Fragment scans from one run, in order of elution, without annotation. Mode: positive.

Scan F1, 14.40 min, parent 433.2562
# m/z | I
433.2598 | 100.00
431.3575 | 27.37
184.0757 | 13.37
307.2229 | 13.37
189.0168 | 12.07
221.0750 | 11.42
217.0470 | 10.99
75.0469 | 10.78
175.1196 | 10.78
167.0004 | 10.56
185.0180 | 10.56
430.3814 | 10.56
431.1824 | 9.91
347.1243 | 9.70
279.9125 | 9.48
323.2164 | 9.48
247.1370 | 9.27
183.0622 | 9.05
183.1718 | 8.84
200.0062 | 8.40
325.1684 | 8.40
204.9794 | 7.97

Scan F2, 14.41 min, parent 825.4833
# m/z | I
184.0737 | 100.00
810.5989 | 16.80
808.5836 | 15.52
809.5829 | 9.36
305.9814 | 8.47
124.9995 | 7.35
825.4805 | 6.27
811.6066 | 5.56
185.0761 | 5.44
86.0975 | 3.66
146.9813 | 3.28
822.6085 | 2.91
822.5534 | 2.09

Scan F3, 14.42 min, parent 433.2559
# m/z | I
433.2575 | 100.00
124.9964 | 17.14
190.0961 | 9.61
389.2307 | 8.47
430.3866 | 8.29
183.0642 | 7.91
424.3001 | 7.91
157.1024 | 7.72
203.1088 | 7.53
251.1242 | 7.53
306.9742 | 7.15
238.0183 | 6.97
81.0712 | 6.78
221.0658 | 6.78
240.0988 | 6.59
431.2982 | 6.59
431.3857 | 6.59
165.1624 | 6.40
394.3063 | 6.40
167.0601 | 6.21
195.1017 | 6.21
184.0726 | 6.03

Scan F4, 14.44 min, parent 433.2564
# m/z | I
433.2594 | 100.00
165.0911 | 9.66
251.0825 | 9.05
431.2209 | 8.89
376.2791 | 8.59
249.1084 | 7.82
383.7261 | 7.82
155.0018 | 7.67
121.0773 | 7.36
109.0617 | 7.21
152.9978 | 7.21
431.1806 | 6.90
178.0010 | 6.13
253.0331 | 5.98
372.2148 | 5.98
412.3735 | 5.98
358.7943 | 5.68
229.0349 | 5.52
365.1842 | 5.52
204.1143 | 5.37
207.1039 | 5.37
209.0133 | 5.37

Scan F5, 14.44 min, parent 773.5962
# m/z | I
184.0731 | 100.00
769.5948 | 12.66
124.9998 | 9.44
773.5908 | 9.29
185.0746 | 7.97
770.5957 | 7.13
771.5959 | 5.04
186.0797 | 2.13

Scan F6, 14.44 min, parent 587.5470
# m/z | I
587.5418 | 100.00
137.0595 | 26.93
585.3868 | 18.52
439.1992 | 17.50
569.5385 | 15.82
123.0420 | 14.82
157.0871 | 14.48
177.0533 | 13.81
125.0242 | 13.46
209.0492 | 12.79
274.1919 | 12.46
211.0988 | 12.12
221.1124 | 12.12
148.1150 | 11.79
254.1136 | 11.79
254.8178 | 11.79
343.2219 | 11.79
310.3027 | 11.11
387.2874 | 11.11
409.3653 | 11.11
347.1827 | 10.77
371.1647 | 10.77

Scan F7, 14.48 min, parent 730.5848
# m/z | I
184.0735 | 100.00
337.2771 | 20.73
727.5645 | 6.13
392.2958 | 5.49
393.2956 | 5.26
667.4947 | 4.51
728.5662 | 4.43
146.9816 | 4.27
587.5370 | 3.90
124.9993 | 3.77
185.0772 | 3.66
726.5771 | 3.61
338.2698 | 3.58
588.5329 | 2.92
83.0855 | 2.71
339.2946 | 2.49
727.3798 | 2.10
308.2949 | 2.07
362.2599 | 2.07
86.0990 | 2.04

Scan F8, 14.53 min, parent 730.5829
# m/z | I
184.0739 | 100.00
337.2730 | 19.98
727.5612 | 6.89
392.2946 | 6.29
125.0008 | 5.30
185.0755 | 5.11
544.5027 | 4.29
338.2755 | 4.14
730.5927 | 4.05
728.5690 | 3.77
726.5656 | 3.32
86.0968 | 3.16
184.0446 | 2.78
587.5379 | 2.39
163.1473 | 2.20
668.4905 | 2.19
307.2991 | 2.07
393.2968 | 2.07
543.4877 | 2.04

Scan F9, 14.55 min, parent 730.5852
# m/z | I
184.0735 | 100.00
337.2733 | 16.50
727.5714 | 8.22
338.2759 | 7.89
726.5674 | 6.76
730.5920 | 6.43
124.9995 | 6.01
587.5380 | 5.47
86.0962 | 5.03
392.2913 | 4.22
544.5020 | 3.97
728.5587 | 3.97
185.0781 | 3.51
294.3139 | 3.07
146.9844 | 2.76
667.4859 | 2.34
186.0772 | 2.13
393.2931 | 2.11

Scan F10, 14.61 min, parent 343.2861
# m/z | I
184.0736 | 100.00
264.2701 | 47.27
265.2722 | 12.12
185.0774 | 9.17
166.0627 | 6.11
83.0850 | 4.48
127.0242 | 4.37
252.7191 | 4.37
121.0622 | 4.26
150.1007 | 4.26
274.1948 | 4.04
343.2877 | 4.04
90.9756 | 3.93
236.2285 | 3.82
157.0140 | 3.60
213.0421 | 3.60
336.2809 | 3.60
99.1041 | 3.49
341.1491 | 3.16
95.0723 | 3.06
341.2030 | 3.06
237.2351 | 2.95

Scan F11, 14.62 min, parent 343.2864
# m/z | I
184.0742 | 100.00
264.2669 | 41.63
236.2385 | 13.15
125.0016 | 11.88
256.2657 | 6.44
343.2829 | 3.99
82.0637 | 3.81
121.0561 | 3.81
265.2696 | 3.72
105.0717 | 3.45
341.2529 | 3.45
169.0459 | 3.35
271.1069 | 3.35
321.8646 | 3.35
86.0963 | 3.26
85.1000 | 3.08
132.9883 | 3.08
211.0911 | 3.08
165.0867 | 2.99
197.1230 | 2.99
254.0813 | 2.90
266.2815 | 2.90

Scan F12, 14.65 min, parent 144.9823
# m/z | I
121.9662 | 100.00
144.9821 | 29.30
131.9618 | 21.01
123.9642 | 16.16
103.9553 | 13.50
133.9613 | 2.81

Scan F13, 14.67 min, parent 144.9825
# m/z | I
121.9662 | 100.00
131.9620 | 26.32
144.9827 | 23.66
103.9561 | 15.32
123.9651 | 10.09
133.9619 | 6.37

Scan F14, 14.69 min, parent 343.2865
# m/z | I
184.0736 | 100.00
264.2699 | 68.60
124.9972 | 16.85
236.2392 | 13.48
256.2645 | 9.27
185.0768 | 8.54
343.2814 | 7.94
184.0444 | 7.22
181.1682 | 6.14
81.0687 | 6.02
128.1503 | 5.78
239.2426 | 5.54
139.0800 | 5.29
257.1288 | 5.29
250.2512 | 4.93
320.9096 | 4.93
93.0719 | 4.69
341.1266 | 4.69
102.0897 | 4.57
123.1124 | 4.45
170.1553 | 4.33
244.8882 | 4.33

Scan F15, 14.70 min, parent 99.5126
# m/z | I
97.0096 | 100.00
88.0046 | 87.40
98.0065 | 22.77
89.0019 | 15.36
78.9993 | 14.09
83.9966 | 3.99
92.9500 | 3.99
79.9982 | 3.29
94.0006 | 2.20
93.0004 | 2.17
84.9955 | 2.12

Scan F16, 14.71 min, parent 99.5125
# m/z | I
97.0097 | 100.00
88.0044 | 67.68
98.0068 | 23.94
78.9990 | 15.19
89.0021 | 12.49
83.9967 | 4.56
79.9977 | 3.61

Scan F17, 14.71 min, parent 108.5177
# m/z | I
97.0095 | 100.00
88.0046 | 87.45
106.0146 | 30.22
98.0145 | 29.61
79.0047 | 10.34
85.0064 | 9.34
97.9487 | 7.56
84.0014 | 6.96
102.8849 | 6.76
101.0335 | 6.16
92.9993 | 4.77
93.9553 | 4.77
94.0115 | 3.98
98.9516 | 3.18
107.0097 | 2.38

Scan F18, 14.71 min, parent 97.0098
# m/z | I
97.0088 | 100.00
88.0045 | 71.88
89.0057 | 22.89
79.9414 | 17.68
78.9968 | 16.06
83.9962 | 14.05
93.0008 | 12.85

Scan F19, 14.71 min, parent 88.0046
# m/z | I
88.0046 | 100.00
75.9372 | 6.68
76.9328 | 6.05
79.9961 | 5.64

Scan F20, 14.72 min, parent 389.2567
# m/z | I
184.0742 | 100.00
125.0004 | 29.08
264.2676 | 19.68
86.0998 | 12.23
185.0732 | 11.52
371.7496 | 11.17
254.8518 | 10.46
380.2546 | 10.46
384.2458 | 10.46
296.1686 | 9.93
375.7365 | 9.93
153.9976 | 9.40
230.8694 | 9.22
181.0520 | 8.69
325.9807 | 8.69
338.7888 | 8.69
143.0856 | 8.51
150.9901 | 8.33
286.9016 | 8.33
301.1534 | 8.33
98.9833 | 8.15
381.2456 | 8.15

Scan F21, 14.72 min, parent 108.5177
# m/z | I
97.0099 | 100.00
88.0044 | 77.69
98.0136 | 77.69
106.0149 | 19.42
87.0061 | 11.66
78.0014 | 10.64
78.9987 | 10.64
96.0106 | 9.21
92.9476 | 6.76
84.0041 | 6.04
100.0060 | 5.61
89.0056 | 5.47
76.9341 | 5.18
79.9960 | 4.89
105.0144 | 4.61
97.9472 | 4.32
77.9428 | 3.88
99.9807 | 3.88

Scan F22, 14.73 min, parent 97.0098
# m/z | I
97.0100 | 100.00
88.0037 | 17.90
82.9960 | 8.75
89.0023 | 7.78
80.9386 | 7.20

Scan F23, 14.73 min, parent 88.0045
# m/z | I
88.0046 | 100.00
83.9996 | 15.97
85.0069 | 9.24
78.9972 | 6.09

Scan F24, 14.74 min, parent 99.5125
# m/z | I
97.0097 | 100.00
88.0045 | 65.48
98.0065 | 22.29
78.9991 | 18.64
89.0023 | 9.82
83.9972 | 3.93
93.0006 | 3.41
79.9975 | 3.07

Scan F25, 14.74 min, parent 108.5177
# m/z | I
98.0143 | 100.00
87.0050 | 77.20
106.0144 | 74.17
97.0097 | 71.14
96.0100 | 43.51
88.0053 | 38.50
107.0170 | 19.43
105.0128 | 18.54
78.9992 | 18.36
77.9992 | 16.76
89.0062 | 14.44
99.0038 | 11.05
84.0026 | 10.69
93.0039 | 8.73
76.0170 | 8.38
88.9088 | 7.84
90.0000 | 6.60
104.8710 | 6.41
89.9055 | 5.70
100.0104 | 5.70
95.0254 | 5.53

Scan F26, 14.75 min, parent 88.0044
# m/z | I
88.0052 | 100.00
77.9996 | 73.77
84.0032 | 69.70
85.0055 | 67.21
74.9980 | 41.81
82.9973 | 32.79
78.9953 | 19.67
78.9830 | 13.12

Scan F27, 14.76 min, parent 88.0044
# m/z | I
85.0236 | 100.00
78.9993 | 85.09
88.0036 | 72.33
81.9391 | 63.84

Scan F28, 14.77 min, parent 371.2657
# m/z | I
371.2663 | 100.00
362.7709 | 29.05
180.9598 | 28.74
162.9466 | 22.01
240.0321 | 16.09
136.9352 | 14.78
198.9664 | 13.95
362.2583 | 12.98
343.0849 | 10.84
235.1455 | 10.18
86.0954 | 9.36
216.9803 | 8.21
239.0247 | 8.04
239.1385 | 7.88
248.1537 | 7.88
252.1268 | 7.71
205.9997 | 7.39
240.8145 | 7.23
144.9832 | 7.06
330.9547 | 7.06
276.2629 | 6.90
96.0853 | 6.57

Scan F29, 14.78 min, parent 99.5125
# m/z | I
97.0097 | 100.00
88.0043 | 51.17
87.0045 | 37.55
78.9996 | 21.59
98.0080 | 18.87
96.0097 | 13.33
89.0036 | 12.77
88.0247 | 6.57
77.9990 | 4.72
83.9977 | 3.56
79.0184 | 3.14
79.9984 | 2.98

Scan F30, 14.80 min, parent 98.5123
# m/z | I
87.0041 | 100.00
96.0097 | 58.79
97.0093 | 27.47
88.0043 | 25.32
77.9988 | 18.35
82.9964 | 6.19
78.9972 | 4.44
86.0066 | 2.24
94.0266 | 2.06

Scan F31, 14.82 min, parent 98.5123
# m/z | I
87.0041 | 100.00
96.0096 | 60.21
77.9989 | 23.94
97.0093 | 12.48
88.0049 | 7.51
95.0119 | 2.81
86.0073 | 2.80
78.9985 | 2.66
82.9936 | 2.45

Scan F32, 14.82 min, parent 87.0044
# m/z | I
87.0037 | 100.00
78.0005 | 17.57
81.9977 | 17.57
85.0209 | 17.21
84.0123 | 13.26
80.9479 | 12.54

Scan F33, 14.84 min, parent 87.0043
# m/z | I
87.0030 | 100.00
85.0076 | 18.21
76.0168 | 13.75
77.9963 | 12.37
82.9948 | 11.34
79.9422 | 8.59

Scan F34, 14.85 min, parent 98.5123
# m/z | I
87.0044 | 100.00
96.0096 | 81.15
77.9995 | 17.46
97.0094 | 12.26
82.9968 | 10.75
88.0040 | 6.90

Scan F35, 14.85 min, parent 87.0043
# m/z | I
87.0041 | 100.00
78.0005 | 39.23
77.0023 | 34.28
84.0198 | 16.96
84.9937 | 16.26

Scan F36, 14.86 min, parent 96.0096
# m/z | I
86.0079 | 100.00
87.0065 | 63.43
96.0091 | 36.60
84.0104 | 18.05
85.0073 | 15.61

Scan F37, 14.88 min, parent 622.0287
# m/z | I
622.0309 | 100.00
540.0048 | 11.83
393.9718 | 7.43
227.9236 | 4.64
311.9464 | 4.59
558.0192 | 3.88
352.9373 | 3.65
267.9373 | 3.46
245.9435 | 3.41
415.9722 | 3.31
288.9308 | 3.12
477.9946 | 3.12
247.9305 | 2.84
243.9427 | 2.75
286.9387 | 2.65
369.6619 | 2.60
229.9389 | 2.51
426.7619 | 2.46
250.9231 | 2.42
550.2985 | 2.37
619.5996 | 2.22
306.8156 | 2.18

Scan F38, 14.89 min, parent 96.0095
# m/z | I
86.0068 | 100.00
96.0097 | 34.55
87.0047 | 28.66
77.0025 | 11.80
94.0121 | 11.80
88.0277 | 9.27
90.9470 | 6.74
76.9883 | 5.90

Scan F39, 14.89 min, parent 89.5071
# m/z | I
87.0042 | 100.00
77.9987 | 17.88
82.9966 | 4.24

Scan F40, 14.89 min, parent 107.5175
# m/z | I
86.0065 | 100.00
87.0038 | 66.80
95.0117 | 39.62
96.0109 | 22.01
77.0017 | 20.39
88.9308 | 17.74
77.9986 | 16.36
105.0147 | 9.33
90.9023 | 7.72
75.0011 | 7.03
98.0141 | 6.92
97.9545 | 4.26
81.9378 | 3.69
88.9521 | 3.34
78.9401 | 3.23
93.0132 | 3.23
104.0149 | 3.00

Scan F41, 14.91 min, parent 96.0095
# m/z | I
86.0065 | 100.00
87.0046 | 46.95
96.0095 | 21.84
78.0001 | 19.21
77.0006 | 15.72
81.9996 | 14.20
87.8652 | 8.51
88.9521 | 7.21
90.9490 | 6.77
81.0335 | 2.40

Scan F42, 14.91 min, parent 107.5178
# m/z | I
86.0068 | 100.00
95.0119 | 52.88
87.0033 | 43.75
96.0096 | 37.82
98.0114 | 15.99
88.9332 | 12.49
84.0138 | 6.54
96.9983 | 6.41
76.0194 | 5.60
77.9978 | 5.48
105.0399 | 5.13
89.9635 | 4.90
88.9518 | 4.43
105.0163 | 4.43
97.0286 | 4.32
104.0199 | 4.32
99.9521 | 3.74
100.9375 | 2.80
82.9969 | 2.33

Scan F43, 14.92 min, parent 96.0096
# m/z | I
86.0062 | 100.00
77.0018 | 35.72
87.0048 | 30.08
96.0111 | 26.99
78.0018 | 12.34
86.0557 | 3.08

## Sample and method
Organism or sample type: Homo sapiens
Mass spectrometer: maXis 4G
Preparation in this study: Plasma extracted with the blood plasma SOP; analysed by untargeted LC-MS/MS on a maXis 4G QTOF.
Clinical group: healthy
Material: blood plasma
Title: Nobel twin study blood plasma
MassIVE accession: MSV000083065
